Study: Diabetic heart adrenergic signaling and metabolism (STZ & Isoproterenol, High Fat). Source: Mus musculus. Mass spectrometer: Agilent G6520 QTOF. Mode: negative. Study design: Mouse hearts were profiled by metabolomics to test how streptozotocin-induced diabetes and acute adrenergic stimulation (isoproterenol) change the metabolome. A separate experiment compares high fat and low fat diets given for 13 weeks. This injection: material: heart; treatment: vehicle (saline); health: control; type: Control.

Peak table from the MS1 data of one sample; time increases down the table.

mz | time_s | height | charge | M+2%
154.870 | 621 | 1.7e3 | - | -
442.116 | 621 | 1.5e3 | - | -
198.944 | 621 | 1.1e3 | - | -
330.903 | 621 | 8.2e2 | - | -
96.915 | 621 | 8.0e2 | - | -
395.082 | 622 | 2.3e3 | - | -
986.442 | 622 | 1.9e3 | 1 | 38
560.568 | 622 | 1.3e3 | - | -
848.455 | 622 | 1.2e3 | - | -
367.223 | 622 | 1.1e3 | - | -
345.073 | 622 | 1.1e3 | - | -
558.569 | 622 | 1.1e3 | - | -
231.121 | 622 | 1.0e3 | - | -
768.502 | 622 | 9.3e2 | - | -
384.700 | 622 | 9.2e2 | - | -
985.446 | 622 | 8.7e2 | - | -
210.920 | 622 | 8.7e2 | - | -
160.831 | 622 | 8.2e2 | - | -
820.438 | 623 | 4.4e3 | 1 | 44
232.108 | 623 | 2.7e3 | - | -
208.921 | 623 | 1.8e3 | - | -
203.004 | 623 | 1.7e3 | - | -
442.656 | 623 | 1.6e3 | - | -
878.395 | 623 | 1.4e3 | 1 | -
312.891 | 623 | 1.3e3 | - | -
504.610 | 623 | 1.3e3 | - | -
562.565 | 623 | 1.2e3 | - | -
227.042 | 623 | 1.2e3 | - | -
386.698 | 623 | 9.2e2 | - | -
885.504 | 623 | 8.7e2 | - | -
122.064 | 623 | 8.6e2 | - | -
795.524 | 623 | 8.5e2 | - | -
330.736 | 623 | 8.2e2 | - | -
703.472 | 623 | 8.1e2 | - | -
926.486 | 624 | 3.5e3 | 1 | 91
258.907 | 624 | 2.7e3 | - | -
247.027 | 624 | 2.6e3 | - | -
699.448 | 624 | 2.3e3 | 1 | 52
502.611 | 624 | 2.1e3 | - | -
272.781 | 624 | 2.0e3 | - | -
208.833 | 624 | 1.5e3 | - | -
232.910 | 624 | 9.9e2 | - | -
249.021 | 624 | 9.2e2 | - | -
991.920 | 624 | 8.9e2 | - | -
327.015 | 624 | 8.0e2 | - | -
765.515 | 625 | 1.6e3 | - | -
959.942 | 625 | 1.5e3 | - | -
205.002 | 625 | 1.1e3 | - | -
1044.397 | 625 | 1.0e3 | - | -
401.135 | 625 | 8.9e2 | - | -
254.021 | 626 | 3.4e3 | - | -
283.055 | 626 | 2.3e3 | - | -
195.032 | 626 | 1.7e3 | - | -
217.105 | 626 | 1.3e3 | - | -
847.463 | 626 | 1.2e3 | - | -
127.033 | 627 | 3.9e3 | - | -
269.963 | 627 | 1.3e3 | - | -
252.818 | 627 | 1.1e3 | - | -
270.958 | 628 | 2.7e3 | - | -
845.502 | 628 | 2.4e3 | - | -
846.470 | 628 | 2.2e3 | - | -
197.796 | 628 | 9.6e2 | - | -
256.837 | 629 | 3.5e3 | - | -
258.834 | 629 | 3.3e3 | - | -
167.024 | 629 | 1.7e3 | - | -
316.791 | 629 | 1.2e3 | - | -
180.994 | 629 | 1.1e3 | - | -
282.236 | 629 | 9.4e2 | - | -
243.055 | 630 | 3.0e3 | - | -
405.133 | 630 | 1.1e3 | - | -
306.838 | 631 | 1.7e3 | - | -
248.958 | 631 | 1.2e3 | - | -
362.799 | 631 | 1.1e3 | - | -
164.966 | 631 | 9.7e2 | - | -
242.059 | 631 | 8.5e2 | - | -
180.916 | 632 | 3.2e3 | - | -
304.842 | 632 | 2.6e3 | - | -
410.802 | 632 | 1.5e3 | - | -
162.950 | 632 | 1.3e3 | - | -
503.150 | 632 | 1.2e3 | - | -
346.831 | 632 | 1.0e3 | - | -
412.798 | 632 | 9.9e2 | - | -
296.828 | 632 | 9.8e2 | - | -
298.826 | 632 | 9.4e2 | - | -
364.794 | 632 | 9.2e2 | - | -
402.790 | 632 | 8.4e2 | - | -
204.957 | 632 | 8.3e2 | - | -
238.872 | 633 | 2.9e3 | - | -
294.888 | 633 | 2.0e3 | - | -
182.912 | 633 | 1.3e3 | - | -
400.851 | 633 | 1.1e3 | - | -
288.874 | 633 | 1.0e3 | - | -
404.791 | 633 | 8.4e2 | - | -
228.919 | 634 | 2.9e3 | - | -
200.877 | 634 | 2.7e3 | - | -
286.876 | 634 | 2.6e3 | - | -
344.833 | 634 | 1.8e3 | - | -
240.869 | 635 | 2.0e3 | - | -
352.845 | 635 | 1.9e3 | - | -
214.943 | 635 | 1.5e3 | - | -
256.948 | 635 | 9.0e2 | - | -
236.012 | 635 | 8.5e2 | - | -
844.490 | 635 | 8.1e2 | - | -
516.765 | 635 | 8.0e2 | - | -
210.945 | 635 | 7.9e2 | - | -
248.880 | 636 | 1.9e3 | - | -
190.982 | 636 | 1.7e3 | - | -
190.039 | 636 | 1.4e3 | - | -
232.987 | 636 | 1.2e3 | - | -
168.996 | 636 | 1.0e3 | - | -
208.948 | 637 | 2.4e3 | - | -
144.960 | 637 | 1.1e3 | - | -
306.987 | 637 | 9.0e2 | - | -
458.806 | 637 | 8.6e2 | - | -
72.988 | 637 | 8.2e2 | - | -
150.988 | 638 | 3.6e3 | - | -
257.050 | 638 | 9.4e2 | - | -
129.008 | 639 | 4.4e3 | - | -
168.954 | 639 | 2.2e3 | - | -
214.035 | 639 | 2.2e3 | - | -
206.980 | 639 | 1.2e3 | - | -
150.990 | 640 | 2.9e3 | - | -
143.043 | 640 | 1.8e3 | - | -
160.034 | 640 | 1.6e3 | - | -
874.491 | 640 | 1.2e3 | 1 | -
313.037 | 640 | 1.1e3 | - | -
293.018 | 641 | 4.4e3 | 1 | -
198.881 | 641 | 3.2e3 | - | -
172.011 | 641 | 1.5e3 | - | -
130.042 | 641 | 1.3e3 | - | -
280.966 | 641 | 9.9e2 | - | -
397.052 | 641 | 8.6e2 | - | -
181.039 | 643 | 4.3e3 | 1 | -
117.016 | 643 | 1.1e3 | - | -
103.032 | 645 | 8.0e2 | - | -
279.054 | 646 | 3.3e3 | - | -
200.050 | 646 | 9.9e2 | - | -
287.044 | 647 | 3.4e3 | - | -
137.026 | 647 | 2.0e3 | - | -
162.950 | 647 | 1.4e3 | - | -
364.795 | 647 | 9.9e2 | - | -
871.530 | 648 | 2.2e3 | - | -
134.038 | 649 | 1.1e3 | - | -
832.531 | 649 | 1.0e3 | - | -
383.097 | 650 | 3.6e3 | 1 | -
150.013 | 650 | 3.2e3 | - | -
302.040 | 650 | 1.3e3 | - | -
204.956 | 650 | 1.1e3 | - | -
443.105 | 650 | 8.2e2 | - | -
174.007 | 651 | 1.7e3 | - | -
872.518 | 651 | 1.1e3 | - | -
99.001 | 651 | 8.7e2 | - | -
846.460 | 652 | 2.2e3 | - | -
878.557 | 652 | 1.6e3 | 1 | -
864.542 | 652 | 1.5e3 | - | -
136.882 | 653 | 1.0e3 | - | -
176.972 | 654 | 1.7e3 | - | -
160.051 | 654 | 1.6e3 | - | -
306.838 | 655 | 1.1e3 | - | -
280.223 | 655 | 1.1e3 | - | -
829.467 | 655 | 1.0e3 | - | -
316.105 | 656 | 3.9e3 | - | -
116.959 | 656 | 2.6e3 | - | -
198.951 | 656 | 9.1e2 | - | -
240.073 | 657 | 4.4e3 | - | -
400.035 | 657 | 1.5e3 | - | -
243.090 | 657 | 1.3e3 | - | -
300.024 | 657 | 1.1e3 | - | -
315.109 | 657 | 9.4e2 | - | -
785.460 | 657 | 8.6e2 | - | -
810.473 | 657 | 8.4e2 | - | -
321.065 | 658 | 3.8e3 | - | -
226.077 | 658 | 3.7e3 | 1 | -
201.046 | 658 | 3.3e3 | 1 | -
437.183 | 658 | 3.2e3 | - | -
298.030 | 658 | 1.9e3 | - | -
300.092 | 658 | 1.8e3 | - | -
103.033 | 658 | 1.5e3 | - | -
558.341 | 658 | 1.4e3 | - | -
225.080 | 658 | 1.1e3 | - | -
262.056 | 658 | 1.1e3 | - | -
244.087 | 659 | 4.2e3 | - | -
549.152 | 659 | 3.3e3 | - | -
300.089 | 659 | 2.1e3 | - | -
444.184 | 659 | 2.0e3 | - | -
278.045 | 659 | 2.0e3 | - | -
548.156 | 659 | 1.5e3 | - | -
451.160 | 659 | 1.5e3 | - | -
896.561 | 659 | 1.4e3 | - | -
334.006 | 659 | 1.2e3 | - | -
262.052 | 659 | 1.1e3 | - | -
304.052 | 660 | 1.4e3 | - | -
632.227 | 660 | 8.0e2 | - | -
324.062 | 661 | 1.1e3 | - | -
116.027 | 661 | 1.0e3 | - | -
784.460 | 662 | 1.3e3 | - | -
164.968 | 662 | 1.2e3 | - | -
180.995 | 662 | 1.2e3 | - | -
239.102 | 663 | 3.7e3 | - | -
820.536 | 663 | 1.3e3 | - | -
198.947 | 663 | 9.7e2 | - | -
217.107 | 664 | 1.3e3 | - | -
297.059 | 664 | 1.0e3 | - | -
282.240 | 664 | 8.4e2 | - | -
959.940 | 666 | 1.2e3 | - | -
806.464 | 666 | 1.1e3 | - | -
847.472 | 666 | 1.0e3 | - | -
845.503 | 666 | 8.4e2 | - | -
818.548 | 668 | 2.5e3 | - | -
189.999 | 668 | 1.2e3 | - | -
635.184 | 668 | 1.2e3 | - | -
185.982 | 669 | 3.3e3 | - | -
207.964 | 669 | 1.9e3 | - | -
187.980 | 669 | 1.3e3 | - | -
209.961 | 669 | 9.9e2 | - | -
792.544 | 670 | 1.2e3 | 1 | -
791.530 | 670 | 8.4e2 | - | -
111.010 | 671 | 1.1e3 | - | -
294.887 | 672 | 8.0e2 | - | -
820.527 | 673 | 1.2e3 | - | -
821.453 | 673 | 1.1e3 | - | -
832.517 | 673 | 9.5e2 | - | -
280.224 | 674 | 1.0e3 | - | -
451.072 | 675 | 1.6e3 | - | -
844.498 | 675 | 1.2e3 | - | -
248.960 | 675 | 1.0e3 | - | -
983.967 | 677 | 1.1e3 | - | -
468.086 | 677 | 8.9e2 | - | -
256.223 | 678 | 1.0e3 | - | -
806.474 | 678 | 9.0e2 | - | -
469.081 | 679 | 2.7e3 | - | -
872.506 | 679 | 1.0e3 | - | -
819.554 | 681 | 1.4e3 | - | -
197.797 | 681 | 9.7e2 | - | -
774.505 | 682 | 2.7e3 | 1 | -
832.528 | 682 | 1.2e3 | - | -
327.218 | 682 | 9.4e2 | - | -
421.208 | 682 | 1.5e3 | - | -
307.098 | 682 | 1.4e3 | - | -
847.466 | 682 | 1.1e3 | - | -
519.089 | 682 | 9.9e2 | - | -
253.032 | 684 | 1.1e3 | - | -
199.793 | 684 | 8.4e2 | - | -
156.067 | 684 | 8.0e2 | - | -
195.799 | 685 | 1.2e3 | - | -
765.503 | 685 | 1.2e3 | - | -
256.223 | 685 | 1.1e3 | - | -
238.874 | 685 | 8.9e2 | - | -
146.037 | 686 | 2.2e3 | - | -
233.043 | 686 | 1.4e3 | - | -
820.529 | 686 | 1.2e3 | - | -
120.030 | 686 | 8.7e2 | - | -
872.522 | 687 | 1.1e3 | - | -
249.024 | 687 | 8.5e2 | - | -
231.050 | 688 | 3.0e3 | - | -
872.512 | 688 | 9.6e2 | - | -
910.518 | 688 | 9.1e2 | - | -
218.086 | 689 | 3.3e3 | 1 | -
195.075 | 689 | 2.3e3 | - | -
178.049 | 689 | 1.3e3 | - | -
180.919 | 690 | 1.3e3 | - | -
806.478 | 690 | 9.0e2 | - | -
249.021 | 690 | 8.8e2 | - | -
325.015 | 690 | 8.6e2 | - | -
282.236 | 690 | 8.4e2 | - | -
443.113 | 691 | 9.5e2 | - | -
519.091 | 692 | 1.2e3 | - | -
256.841 | 692 | 9.8e2 | - | -
806.461 | 692 | 8.1e2 | - | -
203.060 | 693 | 1.1e3 | - | -
176.034 | 693 | 9.1e2 | - | -
764.485 | 694 | 4.3e3 | - | -
203.054 | 695 | 1.3e3 | - | -
910.517 | 695 | 8.2e2 | 1 | -
187.061 | 696 | 3.2e3 | - | -
145.049 | 696 | 1.9e3 | - | -
229.997 | 696 | 9.8e2 | - | -
822.437 | 696 | 9.6e2 | - | -
746.484 | 697 | 1.6e3 | - | -
197.796 | 697 | 1.4e3 | - | -
792.545 | 697 | 1.3e3 | 1 | -
230.135 | 697 | 9.2e2 | - | -
345.073 | 697 | 8.7e2 | - | -
909.516 | 698 | 1.6e3 | - | -
204.076 | 699 | 1.1e3 | - | -
154.937 | 701 | 1.4e3 | - | -
231.049 | 701 | 1.2e3 | - | -
262.861 | 702 | 1.0e3 | - | -
105.012 | 702 | 8.8e2 | - | -
748.485 | 704 | 8.3e2 | - | -
189.077 | 706 | 2.0e3 | - | -
283.043 | 708 | 1.4e3 | - | -
150.009 | 708 | 8.7e2 | - | -
208.972 | 709 | 2.7e3 | - | -
110.065 | 709 | 1.0e3 | - | -
188.968 | 710 | 2.4e3 | - | -
211.051 | 712 | 9.0e2 | - | -
180.935 | 712 | 8.0e2 | - | -
154.930 | 713 | 1.5e3 | - | -
765.495 | 715 | 1.2e3 | - | -
983.957 | 716 | 1.2e3 | - | -
248.961 | 716 | 1.1e3 | - | -
204.901 | 720 | 3.6e3 | - | -
247.028 | 720 | 1.2e3 | - | -
262.859 | 721 | 1.2e3 | - | -
180.937 | 722 | 1.4e3 | - | -
156.981 | 723 | 1.8e3 | - | -
214.858 | 723 | 1.3e3 | - | -
256.223 | 723 | 9.5e2 | - | -
248.958 | 726 | 1.2e3 | - | -
198.888 | 728 | 8.2e2 | - | -
238.989 | 728 | 8.1e2 | - | -
212.865 | 729 | 9.6e2 | - | -
846.473 | 729 | 8.6e2 | 1 | -
278.042 | 730 | 2.1e3 | - | -
233.034 | 730 | 1.4e3 | - | -
75.002 | 730 | 8.1e2 | - | -
381.066 | 731 | 3.7e3 | 1 | -
192.974 | 732 | 1.7e3 | - | -
380.071 | 732 | 1.0e3 | - | -
203.091 | 734 | 3.4e3 | - | -
860.459 | 734 | 1.0e3 | - | -
354.761 | 734 | 9.7e2 | - | -
241.047 | 735 | 1.6e3 | - | -
836.409 | 735 | 1.2e3 | - | -
264.026 | 735 | 1.1e3 | - | -
188.925 | 735 | 9.9e2 | - | -
155.035 | 736 | 8.2e2 | - | -
216.086 | 737 | 1.3e3 | - | -
247.033 | 737 | 1.1e3 | - | -
336.793 | 737 | 1.0e3 | - | -
863.433 | 737 | 8.7e2 | - | -
156.905 | 738 | 1.2e3 | - | -
959.937 | 738 | 1.2e3 | - | -
312.778 | 740 | 1.2e3 | - | -
288.789 | 740 | 1.1e3 | - | -
192.946 | 740 | 1.1e3 | - | -
529.265 | 740 | 8.4e2 | - | -
196.902 | 740 | 8.4e2 | - | -
378.088 | 742 | 1.0e3 | - | -
112.888 | 743 | 9.6e2 | - | -
170.996 | 743 | 9.5e2 | - | -
154.906 | 744 | 3.8e3 | - | -
252.053 | 744 | 1.9e3 | - | -
230.899 | 744 | 1.1e3 | - | -
280.828 | 744 | 1.1e3 | - | -
350.767 | 744 | 1.0e3 | - | -
282.985 | 744 | 8.9e2 | - | -
871.524 | 745 | 1.2e3 | - | -
108.894 | 746 | 4.1e3 | - | -
180.940 | 746 | 1.6e3 | - | -
327.215 | 746 | 8.8e2 | - | -
110.891 | 747 | 3.6e3 | - | -
219.018 | 747 | 1.5e3 | - | -
426.697 | 747 | 8.5e2 | - | -
140.929 | 747 | 8.2e2 | - | -
181.017 | 748 | 3.9e3 | - | -
470.235 | 748 | 1.0e3 | - | -
791.514 | 748 | 9.6e2 | - | -
838.411 | 748 | 8.6e2 | - | -
302.766 | 748 | 8.5e2 | - | -
203.046 | 749 | 1.4e3 | - | -
188.892 | 749 | 1.1e3 | - | -
359.975 | 750 | 2.0e3 | - | -
203.961 | 750 | 1.0e3 | - | -
187.990 | 750 | 9.8e2 | - | -
529.266 | 750 | 9.3e2 | - | -
888.447 | 750 | 9.0e2 | - | -
361.970 | 751 | 1.0e3 | - | -
344.005 | 751 | 9.2e2 | - | -
432.714 | 751 | 9.1e2 | - | -
324.000 | 752 | 1.8e3 | - | -
205.068 | 752 | 1.2e3 | - | -
233.973 | 752 | 1.2e3 | - | -
308.028 | 752 | 1.1e3 | - | -
864.541 | 752 | 9.7e2 | - | -
896.549 | 752 | 9.6e2 | - | -
794.525 | 752 | 9.6e2 | - | -
325.012 | 752 | 8.3e2 | - | -
243.062 | 752 | 8.3e2 | - | -
146.091 | 753 | 1.6e3 | - | -
304.761 | 753 | 1.0e3 | - | -
334.802 | 753 | 9.7e2 | - | -
515.255 | 753 | 8.3e2 | - | -
820.523 | 754 | 9.0e2 | - | -
195.039 | 755 | 4.1e3 | 1 | -
156.980 | 755 | 3.3e3 | - | -
131.074 | 755 | 9.9e2 | - | -
336.793 | 755 | 9.4e2 | - | -
203.045 | 755 | 8.7e2 | - | -
249.017 | 755 | 8.3e2 | - | -
296.803 | 756 | 1.8e3 | - | -
280.221 | 757 | 1.3e3 | - | -
288.789 | 757 | 8.8e2 | - | -
517.252 | 757 | 8.5e2 | - | -
410.729 | 757 | 8.1e2 | - | -
342.809 | 758 | 1.6e3 | - | -
260.866 | 758 | 1.3e3 | - | -
165.028 | 758 | 1.2e3 | - | -
991.914 | 758 | 8.1e2 | - | -
